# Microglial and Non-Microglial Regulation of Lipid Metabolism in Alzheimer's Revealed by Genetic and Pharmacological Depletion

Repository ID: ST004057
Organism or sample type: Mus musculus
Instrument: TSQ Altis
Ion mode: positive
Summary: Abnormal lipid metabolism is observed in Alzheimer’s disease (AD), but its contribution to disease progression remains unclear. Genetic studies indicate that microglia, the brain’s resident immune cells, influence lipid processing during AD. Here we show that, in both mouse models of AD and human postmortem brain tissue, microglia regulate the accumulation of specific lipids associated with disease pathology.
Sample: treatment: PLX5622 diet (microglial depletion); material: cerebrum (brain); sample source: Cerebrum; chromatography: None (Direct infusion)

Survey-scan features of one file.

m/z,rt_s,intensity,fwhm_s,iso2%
491.3,2,2.6e5,3,-
502.4,3,2.0e5,3,-
534.3,4,2.3e5,3,-
274.2,5,9.5e5,9,-
546.2,5,3.7e5,6,-
443.3,5,3.0e5,3,-
591.4,5,1.9e5,3,-
590.4,5,1.5e5,4,-
514.3,5,1.1e5,3,-
472.2,5,3.8e4,3,-
357.2,6,6.0e5,3,-
498.3,6,2.1e5,3,-
520.3,6,1.6e5,3,-
528.7,6,4.1e4,6,-
493.0,6,3.8e4,7,-
550.1,6,2.5e4,4,-
457.3,6,4.0e5,3,-
456.4,6,2.8e5,3,-
462.0,6,2.7e4,6,-
251.1,7,5.0e5,3,-
253.1,7,3.7e5,3,-
342.2,7,3.5e5,4,-
561.4,7,2.2e5,3,-
411.2,7,2.0e5,4,-
410.3,7,1.4e5,4,-
560.4,7,1.3e5,3,-
303.2,8,6.2e5,3,-
586.3,8,2.3e5,3,-
459.3,8,2.1e5,3,-
244.3,8,1.9e5,3,-
587.3,8,1.7e5,3,-
474.9,8,3.4e4,6,-
534.9,8,3.3e4,7,-
555.0,8,3.3e4,10,-
365.2,9,1.3e7,3,5
363.3,9,1.3e6,3,-
368.4,9,7.4e5,3,-
360.3,9,5.7e5,3,-
358.2,9,5.1e5,4,-
359.1,9,4.1e5,3,-
